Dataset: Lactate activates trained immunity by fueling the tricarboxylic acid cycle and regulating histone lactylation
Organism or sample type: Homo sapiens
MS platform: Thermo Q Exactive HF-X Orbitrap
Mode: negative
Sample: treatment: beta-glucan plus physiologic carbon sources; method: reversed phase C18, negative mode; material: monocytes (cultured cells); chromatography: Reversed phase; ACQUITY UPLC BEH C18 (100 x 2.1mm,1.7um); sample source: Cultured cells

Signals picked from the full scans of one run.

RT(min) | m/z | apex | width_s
11.60 | 349.312 | 5.9e4 | 5
11.60 | 973.528 | 3.2e4 | 8
11.60 | 922.565 | 3.0e4 | 10
11.60 | 839.494 | 1.5e4 | 4
11.60 | 908.570 | 1.1e4 | 27
11.62 | 590.447 | 8.8e4 | 5
11.62 | 619.395 | 8.7e4 | 6
11.62 | 796.519 | 4.6e4 | 10
11.62 | 836.552 | 2.4e4 | 15
11.62 | 486.258 | 1.8e4 | 6
11.62 | 646.413 | 1.6e4 | 5
11.62 | 277.123 | 9.4e3 | 12
11.62 | 791.512 | 9.0e3 | 10
11.62 | 902.581 | 8.3e3 | 13
11.63 | 629.423 | 3.9e4 | 6
11.63 | 583.417 | 2.9e4 | 6
11.63 | 899.510 | 1.4e4 | 5
11.63 | 926.580 | 1.3e4 | 32
11.63 | 582.416 | 1.2e4 | 6
11.63 | 651.579 | 8.1e3 | 24
11.63 | 881.616 | 7.6e3 | 9
11.63 | 781.528 | 7.5e3 | 12
11.64 | 431.339 | 1.4e5 | 5
11.64 | 421.310 | 5.7e4 | 5
11.64 | 854.561 | 1.5e4 | 7
11.64 | 171.067 | 1.4e4 | 36
11.64 | 151.027 | 8.7e3 | 28
11.64 | 179.035 | 7.6e3 | 41
11.64 | 801.495 | 7.3e3 | 3
11.65 | 168.949 | 3.9e4 | 16
11.65 | 818.502 | 2.5e4 | 24
11.65 | 920.569 | 2.1e4 | 10
11.65 | 726.548 | 1.7e4 | 16
11.65 | 790.509 | 1.5e4 | 12
11.65 | 884.569 | 1.2e4 | 12
11.65 | 864.582 | 9.3e3 | 13
11.65 | 756.524 | 8.2e3 | 9
11.67 | 804.524 | 9.4e4 | 10
11.67 | 294.180 | 8.4e4 | 86
11.67 | 379.284 | 4.4e4 | 6
11.67 | 357.302 | 3.8e4 | 6
11.67 | 376.928 | 2.9e4 | 7
11.67 | 823.537 | 2.4e4 | 12
11.67 | 77.825 | 2.2e4 | 5
11.67 | 776.493 | 1.3e4 | 23
11.67 | 277.181 | 1.3e4 | 32
11.67 | 815.491 | 1.2e4 | 6
11.67 | 888.545 | 1.2e4 | 9
11.67 | 775.537 | 9.7e3 | 11
11.67 | 263.166 | 9.0e3 | 26
11.67 | 132.868 | 7.9e3 | 26
11.67 | 77.826 | 7.7e3 | 5
11.69 | 848.551 | 3.6e4 | 16
11.69 | 505.333 | 2.9e4 | 5
11.69 | 722.480 | 2.8e4 | 7
11.69 | 650.576 | 1.8e4 | 18
11.69 | 816.561 | 1.6e4 | 14
11.69 | 693.547 | 1.4e4 | 21
11.69 | 733.554 | 8.8e3 | 10
11.69 | 167.035 | 8.0e3 | 53
11.71 | 387.328 | 1.5e5 | 7
11.71 | 830.596 | 5.9e4 | 18
11.71 | 858.512 | 4.7e4 | 7
11.71 | 835.535 | 1.2e4 | 20
11.72 | 778.508 | 1.4e5 | 6
11.72 | 421.370 | 5.3e4 | 5
11.72 | 906.555 | 1.5e4 | 8
11.73 | 862.588 | 1.7e4 | 8
11.75 | 768.551 | 6.5e4 | 17
11.75 | 393.374 | 8.5e3 | 8
11.75 | 872.551 | 8.3e3 | 9
11.76 | 747.501 | 2.2e4 | 6
11.76 | 789.534 | 2.1e4 | 7
11.76 | 407.354 | 1.6e4 | 4
11.76 | 85.174 | 1.4e4 | 16
11.76 | 457.354 | 9.6e3 | 4
11.76 | 181.051 | 8.1e3 | 117
11.78 | 462.258 | 8.4e4 | 6
11.78 | 604.463 | 2.8e4 | 4
11.78 | 391.908 | 7.9e3 | 9
11.78 | 339.328 | 7.3e3 | 7
11.79 | 655.424 | 5.0e4 | 5
11.79 | 337.303 | 2.9e4 | 6
11.79 | 475.266 | 2.4e4 | 6
11.79 | 815.491 | 1.7e4 | 7
11.79 | 842.541 | 1.1e4 | 9
11.79 | 763.497 | 9.4e3 | 18
11.79 | 528.427 | 7.9e3 | 5
11.80 | 736.523 | 9.8e4 | 5
11.80 | 951.544 | 5.6e4 | 5
11.80 | 84.330 | 1.8e4 | 6
11.80 | 675.634 | 7.7e3 | 3
11.82 | 383.317 | 7.1e4 | 6
11.82 | 84.329 | 5.7e4 | 6
11.82 | 405.299 | 3.8e4 | 6
11.82 | 916.576 | 3.0e4 | 8
11.82 | 82.836 | 2.8e4 | 7
11.82 | 84.580 | 1.4e4 | 6
11.82 | 758.503 | 9.7e3 | 15
11.82 | 186.378 | 7.8e3 | 7
11.83 | 767.494 | 2.0e4 | 4
11.84 | 560.437 | 6.6e4 | 5
11.84 | 740.527 | 4.0e4 | 15
11.84 | 810.512 | 2.5e4 | 9
11.84 | 808.518 | 9.8e3 | 20
11.84 | 814.545 | 7.7e3 | 10
11.84 | 904.613 | 7.3e3 | 19
11.86 | 858.512 | 2.6e4 | 7
11.86 | 239.060 | 1.3e4 | 5
11.86 | 508.357 | 1.1e4 | 5
11.86 | 223.029 | 9.2e3 | 3
11.86 | 165.041 | 8.3e3 | 5
11.86 | 749.505 | 8.2e3 | 9
11.86 | 293.213 | 7.5e3 | 73
11.87 | 602.447 | 5.2e4 | 6
11.87 | 181.072 | 2.0e4 | 150
11.87 | 493.336 | 8.4e3 | 5
11.89 | 82.948 | 5.0e4 | 5
11.89 | 922.585 | 2.5e4 | 27
11.89 | 824.546 | 2.0e4 | 21
11.89 | 655.439 | 1.3e4 | 5
11.89 | 645.410 | 9.3e3 | 5
11.89 | 609.434 | 7.9e3 | 5
11.89 | 225.062 | 7.6e3 | 98
11.90 | 898.566 | 2.4e4 | 10
11.92 | 859.540 | 7.6e4 | 11
11.92 | 857.607 | 2.7e4 | 19
11.92 | 897.496 | 1.5e4 | 5
11.92 | 365.343 | 8.3e3 | 7
11.92 | 878.557 | 7.9e3 | 13
11.95 | 828.581 | 2.0e5 | 16
11.95 | 818.560 | 3.4e4 | 9
11.95 | 383.354 | 8.5e3 | 8
11.97 | 778.508 | 1.4e5 | 7
11.97 | 82.948 | 6.4e4 | 9
11.97 | 94.957 | 2.8e4 | 16
11.97 | 83.060 | 2.1e4 | 11
11.97 | 186.631 | 1.6e4 | 12
11.97 | 877.550 | 1.2e4 | 9
11.97 | 213.651 | 7.3e3 | 19
11.98 | 814.505 | 1.9e4 | 17
11.98 | 624.428 | 1.7e4 | 6
11.98 | 814.529 | 1.3e4 | 6
11.98 | 459.327 | 7.9e3 | 5
11.99 | 750.477 | 1.4e4 | 6
11.99 | 590.447 | 1.2e4 | 5
11.99 | 95.069 | 8.8e3 | 16
12.01 | 636.560 | 1.5e5 | 17
12.01 | 836.579 | 6.0e4 | 15
12.01 | 581.528 | 2.4e4 | 13
12.01 | 767.493 | 1.7e4 | 5
12.01 | 795.524 | 1.4e4 | 9
12.01 | 145.087 | 1.0e4 | 57
12.01 | 653.550 | 8.6e3 | 10
12.01 | 92.732 | 7.9e3 | 11
12.03 | 325.312 | 1.3e5 | 5
12.03 | 866.561 | 1.1e5 | 9
12.03 | 971.512 | 1.1e5 | 6
12.03 | 485.250 | 4.9e4 | 6
12.03 | 834.513 | 1.4e4 | 6
12.03 | 560.437 | 1.3e4 | 5
12.03 | 493.356 | 8.3e3 | 16
12.04 | 890.561 | 2.0e4 | 13
12.04 | 626.531 | 1.5e4 | 22
12.04 | 754.509 | 1.5e4 | 8
12.04 | 789.534 | 1.2e4 | 8
12.06 | 474.363 | 9.3e4 | 5
12.06 | 798.534 | 3.3e4 | 10
12.06 | 761.539 | 2.8e4 | 12
12.06 | 679.417 | 2.6e4 | 5
12.06 | 951.544 | 2.6e4 | 6
12.06 | 413.343 | 2.1e4 | 7
12.06 | 475.266 | 1.6e4 | 6
12.06 | 923.588 | 1.5e4 | 28
12.08 | 822.534 | 1.0e5 | 15
12.08 | 901.550 | 9.5e4 | 6
12.08 | 723.501 | 3.2e4 | 9
12.08 | 802.508 | 2.9e4 | 12
12.08 | 776.565 | 2.0e4 | 17
12.08 | 844.578 | 1.9e4 | 10
12.08 | 791.492 | 1.6e4 | 7
12.08 | 774.534 | 1.5e4 | 9
12.08 | 803.633 | 1.4e4 | 15
12.08 | 862.588 | 1.2e4 | 10
12.08 | 756.525 | 1.0e4 | 9
12.08 | 718.486 | 8.8e3 | 8
12.10 | 842.562 | 3.7e4 | 8
12.10 | 911.590 | 1.6e4 | 13
12.10 | 850.531 | 1.5e4 | 7
12.10 | 743.491 | 1.5e4 | 6
12.11 | 421.370 | 4.6e4 | 5
12.11 | 604.463 | 4.1e4 | 6
12.11 | 886.587 | 1.9e4 | 7
12.11 | 816.544 | 1.4e4 | 6
12.11 | 650.443 | 9.4e3 | 7
12.11 | 790.566 | 8.9e3 | 11
12.13 | 804.524 | 1.8e5 | 7
12.13 | 841.509 | 1.0e5 | 5
12.13 | 776.493 | 4.0e4 | 6
12.13 | 776.529 | 3.9e4 | 18
12.13 | 794.503 | 2.2e4 | 8
12.13 | 800.550 | 2.1e4 | 17
12.13 | 126.905 | 1.8e4 | 14
12.13 | 463.359 | 1.3e4 | 4
12.13 | 891.565 | 1.2e4 | 13
12.13 | 782.503 | 1.0e4 | 8
12.13 | 810.513 | 7.3e3 | 4
12.15 | 947.514 | 1.7e4 | 6
12.15 | 463.266 | 1.2e4 | 7
12.16 | 87.392 | 1.9e4 | 7
12.16 | 854.502 | 1.9e4 | 9
12.16 | 858.556 | 1.4e4 | 15
12.16 | 590.448 | 1.1e4 | 4
12.18 | 771.524 | 1.1e5 | 13
12.18 | 899.535 | 4.1e4 | 5
12.18 | 617.424 | 3.0e4 | 6
12.18 | 607.393 | 2.3e4 | 5
12.18 | 927.542 | 2.2e4 | 8
12.18 | 705.433 | 2.2e4 | 5
12.18 | 571.417 | 2.1e4 | 5
12.18 | 568.496 | 1.7e4 | 9
12.18 | 450.317 | 1.4e4 | 64
12.18 | 834.513 | 1.4e4 | 4
12.18 | 693.548 | 1.1e4 | 12
12.18 | 790.508 | 1.1e4 | 14
12.18 | 818.538 | 8.2e3 | 15
12.20 | 864.547 | 3.2e4 | 7
12.20 | 917.545 | 2.4e4 | 8
12.20 | 892.577 | 1.5e4 | 18
12.20 | 733.506 | 1.1e4 | 11
12.20 | 96.170 | 9.2e3 | 3
12.21 | 574.453 | 1.1e5 | 6
12.22 | 887.571 | 4.6e4 | 12
12.22 | 882.556 | 3.3e4 | 9
12.22 | 102.726 | 1.5e4 | 4
12.22 | 953.559 | 9.9e3 | 6
12.23 | 102.615 | 5.1e4 | 4
12.23 | 945.495 | 1.8e4 | 6
12.23 | 230.879 | 1.4e4 | 4
12.23 | 876.036 | 1.3e4 | 6
12.23 | 840.546 | 1.2e4 | 12
12.23 | 90.836 | 7.8e3 | 4
12.25 | 616.465 | 1.4e4 | 6
12.26 | 185.119 | 7.8e3 | 117
12.28 | 97.176 | 3.9e4 | 9
12.28 | 848.551 | 1.7e4 | 13
12.28 | 97.288 | 1.3e4 | 9
12.28 | 859.540 | 9.6e3 | 11
12.28 | 761.519 | 8.9e3 | 13
12.28 | 834.534 | 7.7e3 | 9
12.29 | 618.480 | 1.4e5 | 6
12.29 | 742.543 | 5.9e4 | 20
12.29 | 942.555 | 3.9e4 | 10
12.29 | 733.486 | 2.4e4 | 9
12.29 | 796.519 | 1.3e4 | 13
12.29 | 826.529 | 1.3e4 | 8
12.29 | 118.051 | 1.2e4 | 53
12.29 | 218.643 | 1.0e4 | 9
12.29 | 748.498 | 9.2e3 | 13
12.29 | 810.513 | 8.0e3 | 5
12.29 | 902.598 | 7.9e3 | 14
12.31 | 841.509 | 1.3e5 | 6
12.31 | 766.509 | 3.7e4 | 8
12.31 | 868.576 | 1.7e4 | 18
12.31 | 697.437 | 8.6e3 | 5
12.32 | 743.491 | 1.8e4 | 7
12.32 | 800.529 | 1.2e4 | 7
12.34 | 711.428 | 1.6e4 | 6
12.34 | 816.544 | 1.6e4 | 6
12.34 | 593.408 | 1.2e4 | 6
12.34 | 926.582 | 1.1e4 | 12
12.36 | 804.524 | 1.3e5 | 9
12.36 | 793.508 | 1.1e5 | 6
12.36 | 643.439 | 1.1e5 | 6
12.36 | 633.410 | 8.4e4 | 6
12.36 | 597.432 | 7.8e4 | 6
12.36 | 864.582 | 6.5e4 | 13
12.36 | 802.508 | 4.3e4 | 7
12.36 | 277.123 | 3.2e4 | 6
12.36 | 780.524 | 2.2e4 | 18
12.36 | 419.315 | 1.6e4 | 4
12.36 | 754.509 | 1.4e4 | 17
12.36 | 854.562 | 1.2e4 | 10
12.36 | 660.429 | 1.1e4 | 6
12.36 | 849.555 | 1.0e4 | 13
12.36 | 520.378 | 1.0e4 | 6
12.36 | 714.513 | 7.7e3 | 8
12.37 | 836.552 | 3.8e4 | 12
12.37 | 428.375 | 1.1e4 | 6
12.38 | 820.518 | 5.5e4 | 11
12.38 | 778.508 | 3.9e4 | 8
12.38 | 145.051 | 3.0e4 | 67
12.38 | 397.333 | 1.2e4 | 6
12.38 | 131.072 | 8.9e3 | 118
12.38 | 87.833 | 8.8e3 | 4
12.38 | 187.134 | 7.6e3 | 75
12.40 | 843.565 | 1.5e4 | 17
12.40 | 806.597 | 1.2e4 | 22
12.41 | 574.453 | 8.9e4 | 6
12.41 | 911.466 | 9.9e3 | 5
12.41 | 736.459 | 8.9e3 | 5
12.43 | 910.587 | 4.1e4 | 9
12.43 | 898.585 | 2.3e4 | 17
12.43 | 463.266 | 9.2e3 | 9
12.43 | 90.836 | 7.8e3 | 5
12.45 | 866.562 | 4.2e4 | 8
12.45 | 439.359 | 2.4e4 | 5
12.46 | 389.343 | 1.6e4 | 7
12.46 | 825.554 | 1.2e4 | 20
12.46 | 908.571 | 8.4e3 | 10
12.46 | 92.291 | 7.8e3 | 15
12.46 | 85.503 | 7.7e3 | 3
12.48 | 798.534 | 6.3e4 | 7
12.48 | 836.515 | 1.9e4 | 7
12.48 | 559.475 | 1.9e4 | 13
12.48 | 807.543 | 1.7e4 | 25
12.48 | 764.492 | 1.6e4 | 7
12.48 | 927.542 | 1.5e4 | 10
12.49 | 742.507 | 1.3e4 | 5
12.49 | 813.553 | 1.2e4 | 23
12.50 | 841.508 | 6.4e4 | 6
12.50 | 871.540 | 3.0e4 | 8
12.50 | 454.391 | 1.3e4 | 5
12.50 | 616.869 | 1.1e4 | 32
12.50 | 762.570 | 7.5e3 | 18
12.52 | 618.480 | 4.1e4 | 5
12.52 | 840.523 | 2.3e4 | 22
12.52 | 459.370 | 1.3e4 | 7
12.52 | 837.517 | 8.5e3 | 6
12.52 | 792.524 | 7.3e3 | 21
12.53 | 829.584 | 2.5e4 | 16
12.53 | 886.588 | 2.2e4 | 11
12.53 | 953.560 | 1.2e4 | 7
12.54 | 144.046 | 1.6e4 | 150
12.54 | 741.475 | 9.4e3 | 7
12.56 | 899.569 | 8.5e3 | 10
12.57 | 793.508 | 1.4e5 | 7
12.57 | 810.571 | 1.1e5 | 15
12.57 | 585.331 | 7.3e4 | 6
12.57 | 778.508 | 6.2e4 | 18
12.57 | 828.581 | 5.3e4 | 17
12.57 | 764.529 | 4.8e4 | 22
12.57 | 901.550 | 3.8e4 | 10
12.57 | 806.539 | 3.3e4 | 22
12.57 | 85.839 | 3.2e4 | 13
12.57 | 812.550 | 2.5e4 | 24
12.57 | 899.534 | 2.4e4 | 6
12.57 | 749.538 | 2.2e4 | 14
12.57 | 802.509 | 2.1e4 | 6
12.57 | 557.459 | 1.2e4 | 7
12.57 | 526.448 | 1.1e4 | 5
12.57 | 85.951 | 1.0e4 | 13
12.57 | 924.565 | 9.4e3 | 12
12.57 | 719.573 | 7.9e3 | 38
12.59 | 631.439 | 2.5e4 | 5
12.59 | 585.432 | 1.6e4 | 6
12.59 | 193.135 | 8.0e3 | 14
12.59 | 751.534 | 7.8e3 | 7
12.60 | 621.411 | 1.8e4 | 6
12.62 | 775.516 | 8.4e3 | 13
12.63 | 760.498 | 5.9e4 | 6
12.63 | 701.517 | 5.2e4 | 17
12.63 | 574.453 | 4.1e4 | 6
12.63 | 918.553 | 1.7e4 | 13
12.63 | 841.527 | 1.3e4 | 13
12.65 | 788.529 | 1.5e5 | 9
12.65 | 446.377 | 1.1e5 | 10
12.65 | 338.198 | 1.0e5 | 120
12.65 | 339.328 | 6.1e4 | 6
12.65 | 860.588 | 5.9e4 | 17
12.65 | 949.528 | 4.6e4 | 6
12.65 | 748.535 | 4.5e4 | 15
12.65 | 792.561 | 3.6e4 | 17
12.65 | 890.561 | 3.3e4 | 7
12.65 | 843.525 | 3.2e4 | 7
12.65 | 879.509 | 2.1e4 | 8
12.65 | 616.367 | 1.6e4 | 26
12.65 | 474.258 | 1.5e4 | 6
12.65 | 235.122 | 1.3e4 | 50
12.65 | 709.485 | 1.0e4 | 11
12.65 | 673.486 | 9.9e3 | 10
12.65 | 173.119 | 9.2e3 | 115
12.65 | 878.559 | 8.5e3 | 20
12.67 | 800.550 | 1.1e4 | 13
12.68 | 277.123 | 1.2e4 | 10
12.68 | 445.369 | 1.2e4 | 7
12.68 | 736.497 | 8.7e3 | 6
12.70 | 659.426 | 3.9e4 | 6
12.70 | 669.455 | 3.8e4 | 6
12.70 | 623.449 | 2.4e4 | 7
12.70 | 927.542 | 1.6e4 | 5
12.70 | 85.503 | 7.9e3 | 4
12.72 | 867.525 | 5.7e4 | 8
12.72 | 752.530 | 1.2e4 | 13
12.72 | 377.343 | 7.8e3 | 5
12.72 | 847.540 | 7.4e3 | 11
12.74 | 618.481 | 1.6e4 | 6
12.74 | 885.556 | 1.2e4 | 12
12.74 | 920.570 | 1.2e4 | 15
12.74 | 973.528 | 1.1e4 | 10
